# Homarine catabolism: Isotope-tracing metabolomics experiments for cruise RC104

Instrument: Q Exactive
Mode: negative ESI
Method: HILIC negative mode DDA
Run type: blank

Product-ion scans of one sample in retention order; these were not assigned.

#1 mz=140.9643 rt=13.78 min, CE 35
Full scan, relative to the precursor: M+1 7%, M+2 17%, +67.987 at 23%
strong (>30%): 74.993
medium (5-30%): 63.961

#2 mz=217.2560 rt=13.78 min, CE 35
strong (>30%): 74.993 76.990 134.981 150.958
medium (5-30%): 61.987 63.954 110.981 115.994 132.055 132.983 133.027 148.961 155.070 176.938 194.948 199.060 203.935 204.935

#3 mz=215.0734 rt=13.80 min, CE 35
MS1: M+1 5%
strong (>30%): 215.073
medium (5-30%): 65.957 66.965 144.008 147.100 148.961 149.115 174.940
weak (<5%): 64.969 74.961 74.993 92.049 93.053 116.933 132.983 138.038 139.042 142.996 144.000 149.962 158.007 159.011 159.946 171.019 172.003 188.954 192.951 192.971

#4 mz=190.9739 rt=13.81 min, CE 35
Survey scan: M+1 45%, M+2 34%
strong (>30%): 190.974
medium (5-30%): 164.939
weak (<5%): 74.992 90.970 132.983 134.981 150.958

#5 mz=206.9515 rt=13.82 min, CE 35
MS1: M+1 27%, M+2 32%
strong (>30%): 206.952
medium (5-30%): 132.983
weak (<5%): 74.992 148.961

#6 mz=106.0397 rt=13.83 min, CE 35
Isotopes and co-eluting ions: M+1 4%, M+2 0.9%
strong (>30%): 106.040
medium (5-30%): 64.018 65.013
weak (<5%): 59.995 79.029

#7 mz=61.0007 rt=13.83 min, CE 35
strong (>30%): 60.992

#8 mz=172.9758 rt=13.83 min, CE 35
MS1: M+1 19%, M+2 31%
strong (>30%): 74.993 132.983 172.976
medium (5-30%): 90.970 154.947
weak (<5%): 132.056 133.984 149.962 154.959

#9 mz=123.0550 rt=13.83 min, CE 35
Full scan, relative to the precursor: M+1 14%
strong (>30%): 81.045 123.055
medium (5-30%): 58.029 61.092 64.018 65.013 82.029 105.980 114.847

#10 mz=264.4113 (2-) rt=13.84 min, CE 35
strong (>30%): 203.947 216.438 216.936 224.942 225.443 225.941 237.932 238.432 238.932 238.948 250.922 251.423 251.922 259.927 260.428 290.922 308.932
medium (5-30%): 74.993 172.976 198.955 202.947 203.448 215.937 224.954 229.427 229.925 237.920 246.936 247.437 250.910 251.410 260.926 264.412 273.418 316.901 345.093

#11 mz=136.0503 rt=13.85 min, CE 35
strong (>30%): 67.029 96.032 136.051
medium (5-30%): 56.970 59.915 64.018 65.997 81.045 90.035 94.040 95.024 109.040 118.040 133.984

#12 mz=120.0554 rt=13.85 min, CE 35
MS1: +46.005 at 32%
strong (>30%): 120.055
medium (5-30%): 61.987
weak (<5%): 62.913 65.013 67.925 79.029 92.916 105.133

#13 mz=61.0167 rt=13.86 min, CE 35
strong (>30%): 60.992

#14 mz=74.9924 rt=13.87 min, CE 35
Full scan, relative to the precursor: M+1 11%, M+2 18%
strong (>30%): 74.993

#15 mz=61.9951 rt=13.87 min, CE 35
strong (>30%): 61.987
medium (5-30%): 61.995

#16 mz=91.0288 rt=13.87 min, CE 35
strong (>30%): 74.989 91.029
medium (5-30%): 50.002 59.966

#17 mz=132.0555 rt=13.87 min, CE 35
strong (>30%): 67.029 74.993 91.029 132.056
medium (5-30%): 64.018 65.013 81.045 93.000 105.045 115.002
weak (<5%): 58.028 78.969 102.918

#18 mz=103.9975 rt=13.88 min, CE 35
strong (>30%): 54.272 60.008 63.449 63.477 66.115 69.912
medium (5-30%): 56.816 66.113 69.117

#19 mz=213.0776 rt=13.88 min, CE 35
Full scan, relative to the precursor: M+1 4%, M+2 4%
strong (>30%): 213.078
medium (5-30%): 63.961 64.969 147.100 149.115
weak (<5%): 65.968 66.965 92.049 93.033 93.053 136.043 137.046 141.000 142.004 146.097 148.112 156.012 157.015

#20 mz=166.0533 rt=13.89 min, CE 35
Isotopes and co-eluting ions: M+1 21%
strong (>30%): 79.956 166.053
weak (<5%): 66.075 66.077 74.993 80.964 82.040 87.915 90.008 122.024 122.032 124.050

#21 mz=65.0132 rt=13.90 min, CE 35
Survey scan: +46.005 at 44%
strong (>30%): 65.013
weak (<5%): 64.005 64.921 64.969

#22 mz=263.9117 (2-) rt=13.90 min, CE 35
strong (>30%): 202.947 215.937 224.942 237.932 250.411 250.908 250.923 259.927
medium (5-30%): 60.992 74.992 106.903 129.406 162.642 166.053 171.042 225.443 226.940 228.927 233.949 237.422 237.434 237.920 238.433 246.438 246.937 251.422 258.927 259.428 260.427 263.910 272.418 272.903 272.918 281.921 307.899 431.850

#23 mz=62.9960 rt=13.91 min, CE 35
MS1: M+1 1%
strong (>30%): 62.996
weak (<5%): 60.992

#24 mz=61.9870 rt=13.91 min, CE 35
strong (>30%): 61.987
medium (5-30%): 61.995

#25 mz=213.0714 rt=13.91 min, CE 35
strong (>30%): 63.961 64.969 147.100 149.115
medium (5-30%): 65.968 92.049 93.053 136.043 137.046 141.000 142.004 146.096 148.112 156.011 157.015
weak (<5%): 66.965 134.027

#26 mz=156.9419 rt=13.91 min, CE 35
strong (>30%): 90.970 93.053
medium (5-30%): 74.993 92.049 130.040 133.984 156.942
weak (<5%): 65.013 78.972 79.980 115.029

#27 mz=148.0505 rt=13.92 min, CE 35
strong (>30%): 74.993
medium (5-30%): 65.013 92.049 146.096 148.051
weak (<5%): 51.078 52.071 90.970 106.040 121.833

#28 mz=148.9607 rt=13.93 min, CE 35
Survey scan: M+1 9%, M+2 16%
strong (>30%): 74.993 148.961
weak (<5%): 75.993 106.040

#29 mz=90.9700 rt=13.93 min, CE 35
strong (>30%): 90.970
medium (5-30%): 74.989
weak (<5%): 50.002 82.969

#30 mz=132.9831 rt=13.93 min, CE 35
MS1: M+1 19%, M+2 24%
strong (>30%): 132.983
medium (5-30%): 74.992
weak (<5%): 65.013 71.013 91.029 92.024 93.000 106.040 115.002

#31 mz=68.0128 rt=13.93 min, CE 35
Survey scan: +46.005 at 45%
strong (>30%): 50.002 68.013
weak (<5%): 65.997

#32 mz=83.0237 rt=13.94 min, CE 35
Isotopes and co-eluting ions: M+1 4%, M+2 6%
strong (>30%): 83.024
weak (<5%): 65.013 65.997

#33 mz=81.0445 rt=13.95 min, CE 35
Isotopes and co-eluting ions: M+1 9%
strong (>30%): 81.044
medium (5-30%): 65.013
weak (<5%): 64.018 64.037 78.958

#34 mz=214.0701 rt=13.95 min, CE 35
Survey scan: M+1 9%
strong (>30%): 214.070
medium (5-30%): 65.957 66.965 92.049 142.996 146.096 148.112
weak (<5%): 63.961 64.969 93.033 93.053 93.976 136.023 138.038 148.961 150.119 158.007

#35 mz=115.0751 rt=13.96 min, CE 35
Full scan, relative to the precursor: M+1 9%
strong (>30%): 74.993 115.075
medium (5-30%): 58.029 71.013 71.049 73.040
weak (<5%): 58.995 60.965 61.886

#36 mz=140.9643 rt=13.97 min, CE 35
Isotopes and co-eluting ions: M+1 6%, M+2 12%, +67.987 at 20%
strong (>30%): 74.993
medium (5-30%): 63.961

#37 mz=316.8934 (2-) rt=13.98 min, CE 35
strong (>30%): 264.943 290.923 294.898 308.932
medium (5-30%): 221.138 250.963 255.928 268.919 269.421 277.918 277.935 281.907 281.924 282.409 290.907 290.955 295.399 303.416 303.875 303.894 303.916 308.954 334.912 334.946
weak (<5%): 53.829 224.927 230.522 235.609 235.933 246.932 264.834 278.419 291.426 304.397 532.886 585.150

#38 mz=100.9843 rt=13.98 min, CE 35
strong (>30%): 56.995 74.993
medium (5-30%): 58.029 60.992 67.928

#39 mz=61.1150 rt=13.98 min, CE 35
strong (>30%): 60.992

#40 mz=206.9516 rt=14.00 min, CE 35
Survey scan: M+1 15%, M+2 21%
strong (>30%): 206.952
medium (5-30%): 132.983
weak (<5%): 74.993 148.961
